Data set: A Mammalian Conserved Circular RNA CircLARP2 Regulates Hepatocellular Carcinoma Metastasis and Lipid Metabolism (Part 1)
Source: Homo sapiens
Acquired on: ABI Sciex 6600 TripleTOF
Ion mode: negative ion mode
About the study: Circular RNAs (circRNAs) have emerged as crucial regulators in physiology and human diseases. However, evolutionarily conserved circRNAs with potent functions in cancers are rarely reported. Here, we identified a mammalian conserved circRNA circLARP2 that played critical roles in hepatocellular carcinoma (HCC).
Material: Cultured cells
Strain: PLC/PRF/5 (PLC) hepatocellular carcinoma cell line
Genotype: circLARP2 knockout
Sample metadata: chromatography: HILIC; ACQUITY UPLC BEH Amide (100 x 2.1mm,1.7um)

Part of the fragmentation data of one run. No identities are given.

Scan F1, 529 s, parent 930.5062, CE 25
123.1394 9
146.9610 32
158.9513 10
174.9560 100
183.0337 10
301.9489 20
560.2316 11
800.2059 10
872.5380 15

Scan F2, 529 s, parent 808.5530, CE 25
78.9583 35
152.9957 86
213.9258 26
255.2344 27
281.2498 40
283.2657 100
301.2191 30
303.2341 44
329.2510 39
419.2592 53
435.2550 17
437.2708 24
721.4889 69
748.5361 41

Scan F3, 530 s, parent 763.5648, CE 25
78.9582 8
168.0430 39
227.2024 5
241.2177 19
242.2211 12
253.2183 40
254.2215 26
267.2336 12
268.2369 8
703.5376 100

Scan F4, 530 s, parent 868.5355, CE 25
112.9850 100

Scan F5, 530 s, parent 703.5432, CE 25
78.9582 23
168.0429 77
227.2018 6
228.2054 4
239.2022 4
241.2179 19
242.2212 13
253.2181 37
254.2215 26
267.2337 11
268.2372 8
703.5407 100

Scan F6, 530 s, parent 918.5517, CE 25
112.9850 100
174.9559 11
478.4442 5
773.4836 5

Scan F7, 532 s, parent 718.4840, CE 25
89.0235 37
119.0343 17
255.2102 26
255.2359 27
281.2500 25
283.2442 60
299.2041 44
301.9486 32
327.2357 100
408.2547 43
436.2864 29
510.4932 41
672.5439 49
718.4934 54

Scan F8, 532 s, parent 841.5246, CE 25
281.2497 100
773.5366 27

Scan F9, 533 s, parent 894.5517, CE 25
112.9850 100
174.9566 7
207.0219 4
255.2351 6
296.7910 4
371.2607 6

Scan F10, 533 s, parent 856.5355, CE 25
112.9850 100

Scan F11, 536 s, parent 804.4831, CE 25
112.9849 6
140.0107 5
196.0377 6
253.2195 8
255.2337 67
257.2285 20
281.2497 22
301.1799 6
301.2184 100
303.2331 8
452.2810 9
704.7152 4
736.4915 43
744.5551 13

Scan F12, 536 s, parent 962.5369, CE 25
112.9851 100
148.1450 8
227.1214 9
326.9848 9
751.0338 9

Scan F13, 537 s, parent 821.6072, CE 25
255.2337 100
283.2671 7
301.2183 5
327.2349 10
328.2388 5
761.5827 41

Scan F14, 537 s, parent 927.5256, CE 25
96.0960 15
279.2320 23
281.2473 20
410.6722 18
859.5430 100

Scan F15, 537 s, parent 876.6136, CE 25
89.0236 48
101.0237 40
113.0238 29
119.0345 18
143.0344 18
161.0454 47
179.0559 54
253.2187 23
271.2293 15
534.4905 46
552.5020 17
696.5436 33
816.5600 17
876.6093 100

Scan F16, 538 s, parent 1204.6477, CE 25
112.9849 100
179.0563 19
221.2515 18
228.0278 15
228.8471 17
392.1571 16
472.4805 16
1022.6642 54
1044.6624 20

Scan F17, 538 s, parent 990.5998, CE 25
82.1026 11
112.9848 100
170.1140 13
318.3563 13
417.0166 13
834.6382 12
876.6031 26

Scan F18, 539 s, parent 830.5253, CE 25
95.1134 4
107.9970 4
112.9849 100
232.2468 4
279.2346 30
281.2494 18
301.2178 13
303.2344 53
447.0669 4
603.9883 5
686.6328 4
762.5139 23

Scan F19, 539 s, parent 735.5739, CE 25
78.9581 5
140.0116 5
168.0428 14
196.0383 5
225.1862 8
227.2023 5
253.2182 10
254.2215 7
255.2338 62
257.2278 20
281.2499 5
301.2184 100
452.2797 12
675.5444 76

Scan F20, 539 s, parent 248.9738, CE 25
112.9850 12
180.9127 1
248.9740 100

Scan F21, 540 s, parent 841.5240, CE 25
152.9960 5
281.2496 100
773.5384 38

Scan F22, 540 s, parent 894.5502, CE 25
112.9849 100
148.8735 5
174.9563 5
186.0024 5
246.8169 6
255.2323 6
421.9581 5
450.5229 5

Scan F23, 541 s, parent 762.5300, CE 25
140.0112 6
227.2021 6
239.2023 25
241.2181 30
253.2181 76
255.2345 11
257.2284 19
267.2343 9
279.2341 19
281.2496 63
301.2185 100
303.2341 43
478.2964 10
702.5117 38

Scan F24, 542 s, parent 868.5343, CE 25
112.9850 100

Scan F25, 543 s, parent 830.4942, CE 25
112.9849 35
257.2285 16
279.2345 10
281.2498 57
301.2184 100
301.9489 6
303.2347 17
478.2971 7
762.5097 44

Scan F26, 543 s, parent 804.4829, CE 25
111.0697 5
112.9848 11
140.0115 6
255.2338 65
257.2288 16
267.2343 16
281.2498 24
301.2186 100
301.9043 11
329.2508 22
736.4996 44
744.5542 15

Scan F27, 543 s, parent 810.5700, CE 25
78.9582 30
152.9955 56
213.8670 10
213.8880 6
281.2498 100
281.2826 7
303.2342 45
305.2498 36
329.2493 21
417.2433 55
435.2545 24
441.2452 13
723.5013 59
750.5496 29

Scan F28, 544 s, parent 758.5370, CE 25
152.9958 22
205.1963 8
227.2024 8
249.1872 59
251.2023 24
253.2181 100
255.2334 21
279.2336 19
281.2497 19
391.2284 10
392.9240 7
466.3342 13
671.4717 20
698.5189 59

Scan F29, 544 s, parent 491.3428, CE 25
433.2644 100

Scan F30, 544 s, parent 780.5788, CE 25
250.7648 7
253.2177 48
255.2338 100
279.2343 32
285.2907 6
353.0745 6
712.4993 15
720.5604 58
